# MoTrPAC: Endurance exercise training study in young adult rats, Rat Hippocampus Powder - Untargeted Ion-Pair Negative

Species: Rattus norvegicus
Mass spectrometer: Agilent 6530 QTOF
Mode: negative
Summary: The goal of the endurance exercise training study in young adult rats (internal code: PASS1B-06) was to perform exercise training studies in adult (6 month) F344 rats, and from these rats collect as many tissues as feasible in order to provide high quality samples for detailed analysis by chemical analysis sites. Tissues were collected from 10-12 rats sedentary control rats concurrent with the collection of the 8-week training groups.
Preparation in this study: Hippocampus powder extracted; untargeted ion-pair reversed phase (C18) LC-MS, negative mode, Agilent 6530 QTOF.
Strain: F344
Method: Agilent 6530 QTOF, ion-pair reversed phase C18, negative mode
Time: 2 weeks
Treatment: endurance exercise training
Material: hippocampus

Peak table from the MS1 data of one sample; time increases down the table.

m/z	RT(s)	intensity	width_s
341.004	429	1.6e3	5
856.097	429	1.4e3	12
915.105	429	9.4e2	9
576.031	430	3.5e3	9
468.130	430	3.1e3	8
652.046	430	2.4e3	5
894.050	430	2.3e3	8
328.938	430	1.9e3	9
818.057	430	1.6e3	12
812.043	430	1.5e3	7
1086.138	430	1.4e3	9
1147.200	430	1.2e3	4
346.296	430	9.5e2	42
832.104	430	9.1e2	7
696.011	430	9.0e2	8
963.157	431	3.9e3	7
601.079	431	2.3e3	8
985.139	431	1.6e3	6
1131.235	431	1.3e3	5
408.011	431	1.2e3	7
983.152	431	1.2e3	9
300.048	431	1.1e3	10
1006.651	431	9.0e2	8
698.078	432	3.6e3	10
802.024	432	1.3e3	13
764.037	432	1.2e3	7
902.087	432	9.4e2	6
1114.115	432	9.1e2	7
820.091	433	1.4e3	12
1023.621	433	1.1e3	9
864.125	433	1.0e3	4
655.993	433	1.0e3	11
1071.633	433	9.7e2	7
638.025	434	3.1e3	9
1012.631	434	3.0e3	7
1015.639	434	2.7e3	8
1064.625	434	1.5e3	8
612.071	434	1.5e3	11
722.058	434	1.2e3	14
809.154	434	1.2e3	10
720.055	435	3.6e3	9
982.152	435	2.1e3	10
954.616	435	1.7e3	8
952.139	435	1.5e3	9
766.087	435	1.2e3	13
826.107	435	1.1e3	10
718.022	435	9.7e2	10
962.596	435	9.5e2	6
726.042	436	1.6e3	10
674.338	436	1.1e3	7
924.069	436	8.8e2	8
1177.159	436	8.8e2	6
322.045	437	3.3e3	11
1155.178	437	1.3e3	5
823.627	437	1.2e3	6
358.947	437	1.1e3	9
566.105	437	1.1e3	11
1023.100	438	2.1e3	8
603.046	438	1.7e3	15
420.019	438	1.1e3	8
1092.111	438	1.1e3	8
1030.117	438	1.0e3	9
1041.071	438	9.5e2	7
1105.108	439	2.2e3	9
508.108	439	1.2e3	8
259.023	440	3.4e3	8
519.052	440	2.2e3	7
1127.093	440	1.7e3	7
966.095	440	1.3e3	10
629.126	440	1.1e3	8
927.106	440	9.7e2	6
407.021	440	9.6e2	9
886.060	440	8.7e2	6
960.080	440	8.7e2	9
494.058	440	8.6e2	17
1029.113	441	1.9e3	8
404.047	441	1.5e3	11
667.077	441	1.5e3	11
508.031	441	1.4e3	11
61.989	442	2.7e3	33
604.056	442	2.7e3	8
173.010	442	1.2e3	11
502.016	442	1.1e3	10
1064.068	442	1.1e3	11
498.984	443	1.2e3	20
469.030	443	1.2e3	10
426.029	443	1.1e3	10
132.924	444	1.5e3	12
669.005	444	8.5e2	6
480.985	445	1.1e3	4
700.115	445	1.1e3	6
59.014	446	1.8e3	9
463.013	446	1.7e3	8
381.007	446	1.4e3	15
580.989	446	9.2e2	12
574.046	448	1.4e3	10
826.045	449	1.0e3	8
566.977	449	1.0e3	8
481.007	450	3.1e3	8
552.062	450	1.9e3	8
1024.006	450	1.7e3	7
601.106	450	1.6e3	9
607.000	450	1.6e3	12
600.976	450	1.5e3	6
103.004	450	1.4e3	5
1052.951	450	1.1e3	31
985.003	450	9.1e2	8
229.013	451	3.6e3	10
459.030	451	3.1e3	5
580.129	451	1.7e3	10
99.926	451	8.7e2	33
484.083	452	1.6e3	9
550.113	452	1.2e3	5
654.993	452	1.2e3	13
342.077	452	1.2e3	5
187.981	452	1.1e3	7
281.082	453	2.0e3	7
87.010	453	1.3e3	5
572.090	453	1.3e3	6
602.109	453	1.1e3	6
350.110	454	1.9e3	8
505.000	454	1.7e3	27
130.944	455	3.4e3	16
511.021	455	1.6e3	24
497.005	456	9.9e2	21
562.989	456	9.2e2	6
214.182	456	1.8e3	14
490.988	456	1.3e3	14
572.988	456	1.2e3	17
473.031	456	9.8e2	4
454.173	456	9.0e2	12
587.003	457	1.6e3	28
1037.929	457	1.1e3	11
422.998	458	2.1e3	23
221.031	458	1.3e3	5
580.985	458	1.2e3	10
217.003	458	1.1e3	19
119.948	458	1.1e3	10
480.977	458	1.0e3	9
662.992	458	9.4e2	9
374.994	458	8.5e2	15
622.118	459	2.7e3	4
463.075	459	1.5e3	9
652.080	459	1.5e3	6
598.949	460	1.0e3	10
482.083	461	3.6e3	7
757.201	461	3.4e3	7
116.929	461	2.9e3	27
630.099	461	2.3e3	6
498.053	461	2.3e3	6
478.023	461	2.2e3	7
801.167	461	2.2e3	6
685.153	461	1.7e3	6
823.147	461	1.4e3	5
580.052	461	1.4e3	6
511.226	461	1.2e3	9
912.110	461	1.1e3	7
500.002	461	9.8e2	6
1083.173	461	8.5e2	6
986.131	462	2.8e3	5
303.033	462	2.8e3	6
476.067	462	2.4e3	8
726.101	462	2.3e3	5
942.120	462	2.3e3	7
445.010	462	2.2e3	9
1039.211	462	1.6e3	6
651.040	462	1.6e3	5
817.131	462	1.5e3	7
1040.040	462	1.5e3	83
602.998	462	1.3e3	17
1061.195	462	1.3e3	5
609.016	462	1.1e3	13
629.053	462	1.1e3	4
629.005	462	1.0e3	7
611.142	462	9.9e2	20
780.063	462	9.3e2	8
496.193	462	9.1e2	16
115.921	462	9.1e2	26
585.043	463	3.5e3	7
607.027	463	2.7e3	6
964.131	463	1.8e3	6
889.039	463	1.4e3	6
676.074	463	1.3e3	6
781.187	463	1.2e3	5
1171.049	463	8.5e2	7
541.035	464	3.2e3	7
920.137	464	2.8e3	6
438.994	464	2.2e3	10
570.078	464	2.1e3	8
520.997	464	1.9e3	7
489.041	464	1.8e3	4
563.014	464	1.7e3	8
867.057	464	1.5e3	8
1015.025	464	1.3e3	7
372.172	464	8.7e2	6
268.916	465	3.7e3	12
451.002	465	3.0e3	6
363.008	465	2.0e3	12
801.063	465	1.7e3	6
527.013	465	1.6e3	9
